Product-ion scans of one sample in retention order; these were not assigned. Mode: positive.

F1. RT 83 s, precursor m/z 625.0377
# top (above 60% of base peak)
622.0275
# high (25-60%)
623.0306
# mid (5-25%)
477.9888	540.0058
# low (below 5%)
125.9904	289.9481	290.9242	329.9536	331.9562	333.9448	373.9607	393.9667	394.9720	412.9591	413.9746	415.9730	455.9815	475.9933	478.9853	541.0039	558.0180	559.0196

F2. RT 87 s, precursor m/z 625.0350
# top (above 60% of base peak)
622.0285
# high (25-60%)
623.0294
# mid (5-25%)
477.9875	540.0046
# low (below 5%)
290.9231	311.9413	331.9461	349.9562	351.9567	352.9347	373.9594	393.9661	395.9642	413.9778	414.9741	415.9720	416.9581	433.9778	455.9856	475.9969	478.9848	541.0118	558.0174	559.0204

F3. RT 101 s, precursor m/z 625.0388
# top (above 60% of base peak)
622.0273
# mid (5-25%)
393.9653	540.0040	558.0100	623.0277
# low (below 5%)
186.9638	248.9827	269.9353	270.9841	287.9456	289.9432	290.9293	331.9488	332.9508	333.9438	351.9623	391.9723	413.9641	415.9719	416.9680	455.9901	457.9777	475.9906	476.9855	477.9914	478.9752	541.0052	559.0155	621.9421

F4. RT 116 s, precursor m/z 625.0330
# top (above 60% of base peak)
622.0264
# high (25-60%)
623.0308
# mid (5-25%)
477.9855	540.0052
# low (below 5%)
125.9939	167.9983	245.9339	269.9384	287.9504	331.9489	349.9617	351.9632	371.9869	393.9735	395.9682	413.9728	415.9671	455.9825	456.9846	475.9954	541.0092	558.0190	559.0178	621.9348

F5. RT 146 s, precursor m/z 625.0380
# top (above 60% of base peak)
622.0259
# high (25-60%)
623.0314
# mid (5-25%)
393.9720	477.9850	540.0037
# low (below 5%)
185.9469	208.9780	243.9355	266.9837	267.9428	269.9396	289.9503	291.9381	309.9526	329.9586	331.9426	353.9522	374.9585	391.9682	394.9675	413.9728	415.9731	455.9837	457.9779	475.9908	479.5131	541.0057	542.0067	558.0122	621.8510

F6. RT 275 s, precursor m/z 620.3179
# top (above 60% of base peak)
540.0078
# high (25-60%)
333.1427	393.9670	455.2616	475.9865	477.9919	558.0192
# mid (5-25%)
130.0493	137.0963	137.1309	172.1335	195.0851	230.1205	231.0499	242.1233	245.9381	247.9272	249.2207	277.2118	289.9457	290.9241	298.1070	329.9570	331.9473	344.1366	351.9621	352.2287	353.9525	413.9688	415.9702	455.9905	457.9469	477.9469	478.9710	540.9987	559.0060

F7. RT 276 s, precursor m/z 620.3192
# top (above 60% of base peak)
540.0054
# high (25-60%)
413.9764	558.0090
# mid (5-25%)
95.0861	105.0688	137.0950	139.1105	145.0595	212.1097	230.1202	239.1077	266.1366	269.9305	277.2164	289.9384	291.9324	298.1098	309.9417	331.9504	333.1472	333.9396	344.1368	352.2362	353.9436	373.9550	393.9630	415.9383	415.9767	455.2519	455.9908	456.9852	457.9978	475.9951	477.9881	478.9997	541.0169

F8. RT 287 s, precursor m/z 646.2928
# top (above 60% of base peak)
554.2391
# high (25-60%)
555.2512
# mid (5-25%)
139.1033	158.0723	179.0454	207.1274	216.1081	275.2091	276.1389	355.9556	462.2674	479.2678	526.2278	536.2183	556.2469	557.2505	563.7439	568.3785	611.2205	644.0115

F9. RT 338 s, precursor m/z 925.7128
# top (above 60% of base peak)
922.0024
# high (25-60%)
923.0071
# mid (5-25%)
924.0245
# low (below 5%)
126.0587	157.0581	175.0378	330.1754	382.9935	399.7029	448.2589	644.8792	669.1099

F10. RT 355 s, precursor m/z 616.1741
# top (above 60% of base peak)
616.1789
# high (25-60%)
557.1569
# mid (5-25%)
135.0019	302.9463	312.2729	352.1471	369.8886	462.2737	542.1448	558.1575	614.1821
# low (below 5%)
156.9452	181.0762	409.2257	443.8992	473.0520	498.1493	555.1710

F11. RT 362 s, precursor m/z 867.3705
# top (above 60% of base peak)
453.1639
# high (25-60%)
454.1703
# mid (5-25%)
437.1906	455.1655
# low (below 5%)
130.0632	136.0761	155.0156	157.0598	172.1433	184.1066	202.0876	207.1119	242.1076	243.1250	256.1052	268.1703	269.1634	311.2531	312.1613	344.0360	344.1940	438.1900	442.1952	474.9045	490.2839	493.2787	509.0659	737.4174

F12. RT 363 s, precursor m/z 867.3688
# top (above 60% of base peak)
453.1640
# high (25-60%)
454.1665
# mid (5-25%)
120.0805	311.2547	455.1754
# low (below 5%)
98.0653	135.0005	149.0714	182.1021	183.1490	205.0978	208.1475	247.0105	277.1436	306.1373	366.2069	437.1875	461.2008	501.1940	554.2594	635.7108

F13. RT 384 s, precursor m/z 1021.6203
# top (above 60% of base peak)
520.3389
# high (25-60%)
104.1083	521.3420	542.3308
# mid (5-25%)
129.1054	184.0692	223.1418	483.2563	502.2918	522.3407	524.2762	531.2455	543.3215	544.3144	545.3448	549.2769	566.3196	568.3526	590.3182	591.3306
# low (below 5%)
392.1742	502.3341	507.2319

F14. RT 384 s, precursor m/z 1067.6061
# top (above 60% of base peak)
104.1071	542.3168	544.3353
# high (25-60%)
520.3368	545.3418	568.3353
# mid (5-25%)
119.0843	184.0708	483.2408	484.2591	521.3372	522.3365	534.2906	543.2735	543.3173	546.3499	566.3104	566.3431	567.3257	569.3454	590.3166	1063.6707	1065.6667
# low (below 5%)
105.1067	212.0993	531.2399	542.2120	570.3597	591.3007	592.3127	1064.6553

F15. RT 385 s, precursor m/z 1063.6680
# top (above 60% of base peak)
104.1072	520.3372	542.3234	544.3384
# high (25-60%)
521.3400	543.3226	545.3441	566.3142
# mid (5-25%)
105.1108	173.0355	184.0665	185.0767	203.1830	317.1344	328.8008	483.2554	522.3448	531.2546	546.3377	568.3455	569.3307	590.3055	590.3607	591.3301	623.4274	647.4500	648.4396	1061.6283	1061.6681	1063.6737

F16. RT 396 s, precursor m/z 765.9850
# top (above 60% of base peak)
518.3182
# high (25-60%)
104.1088	519.3231
# mid (5-25%)
459.2485
# low (below 5%)
105.1098	184.0660	186.0671	429.0803	459.1805	460.2446	496.3312	497.3429	518.2028	519.0718	520.3287	521.3221	625.5046	626.5270	762.5793	763.4586

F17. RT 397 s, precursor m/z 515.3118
# top (above 60% of base peak)
459.2455
# high (25-60%)
104.1078
# mid (5-25%)
313.2732	460.2484
# low (below 5%)
146.9811	415.2208	478.3253

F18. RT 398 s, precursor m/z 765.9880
# top (above 60% of base peak)
518.3182
# high (25-60%)
104.1069	519.3257
# mid (5-25%)
459.2553	520.3206
# low (below 5%)
184.0708	185.0718	343.1464	496.3541	497.3315	532.7836	586.3130	623.4921	675.2029

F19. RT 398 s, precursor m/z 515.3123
# top (above 60% of base peak)
459.2477
# high (25-60%)
104.1075
# mid (5-25%)
146.9810	313.2693	460.2517
# low (below 5%)
86.0973	184.0693	314.2809	415.2172

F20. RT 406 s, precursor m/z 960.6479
# top (above 60% of base peak)
522.3537
# mid (5-25%)
102.0576	104.1059	184.0710	480.3033	523.3592	523.4164	524.3553	544.3304	545.3350
# low (below 5%)
135.0011	135.0281	258.0968	310.1639	311.1796	463.3090	485.2562	504.3362	505.3510	563.3369

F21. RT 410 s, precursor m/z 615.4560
# top (above 60% of base peak)
319.2212
# high (25-60%)
320.2285
# mid (5-25%)
286.9770	301.2060	321.2214	341.2092	438.2193
# low (below 5%)
135.0793	220.0407	226.0475	251.0333	320.2641	322.2482	337.2570	351.8386	462.2589	547.7399

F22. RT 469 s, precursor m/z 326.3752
# top (above 60% of base peak)
186.2219	326.3752
# mid (5-25%)
175.0415	185.2157	187.2278

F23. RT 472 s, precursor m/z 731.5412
# top (above 60% of base peak)
184.0725	377.2640
# mid (5-25%)
378.2679
# low (below 5%)
124.9973	185.0749	339.2812	365.3124	379.2642

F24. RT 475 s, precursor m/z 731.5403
# top (above 60% of base peak)
184.0726	377.2644
# mid (5-25%)
185.0771	378.2661
# low (below 5%)
86.0978	124.9944	133.0862	146.9791	236.1544	261.9822	275.1514	296.9211	297.9018	339.2941	364.8756	379.2639	402.2178	431.2391	496.3345	559.9398

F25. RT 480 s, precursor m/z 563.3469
# top (above 60% of base peak)
563.3462
# mid (5-25%)
97.0650	113.0608	117.0672	179.0383	200.8687	214.1553	226.0824	301.1165	373.9761	433.3000	490.2713

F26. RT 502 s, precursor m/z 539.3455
# top (above 60% of base peak)
539.3468
# mid (5-25%)
177.0397	192.1107	349.2158	409.1784	409.2829	410.2965	521.3427
# low (below 5%)
111.0427	237.1206	407.1877

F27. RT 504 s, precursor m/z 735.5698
# top (above 60% of base peak)
184.0729	379.2793
# mid (5-25%)
380.2827
# low (below 5%)
185.0749	381.2869

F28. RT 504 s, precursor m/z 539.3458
# top (above 60% of base peak)
539.3499
# mid (5-25%)
224.0857	265.1176	282.2773	283.2944	301.1115	311.2850	409.2858	521.3513	523.3698
# low (below 5%)
87.1045	137.0583	234.1162	239.0943	299.3018	302.1159	380.0996	392.3287	410.2937	468.2084	496.4313

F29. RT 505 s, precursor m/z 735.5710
# top (above 60% of base peak)
184.0729	379.2800
# mid (5-25%)
185.0745	380.2841
# low (below 5%)
186.0797	381.2856

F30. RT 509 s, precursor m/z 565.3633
# top (above 60% of base peak)
565.3613
# mid (5-25%)
170.0163	180.9902	182.8962	184.0728	281.1343	368.3423	435.3037	451.2719
# low (below 5%)
81.0700	239.1250	311.2964

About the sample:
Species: Mus musculus
Instrument: maXis 4G
Study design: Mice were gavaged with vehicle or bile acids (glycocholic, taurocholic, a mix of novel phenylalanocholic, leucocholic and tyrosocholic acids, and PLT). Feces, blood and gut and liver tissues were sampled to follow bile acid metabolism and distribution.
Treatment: vehicle
Extract: methanol-water (7:3)
Material: esophagus
Title: Bile acids gavage experiment
Accession: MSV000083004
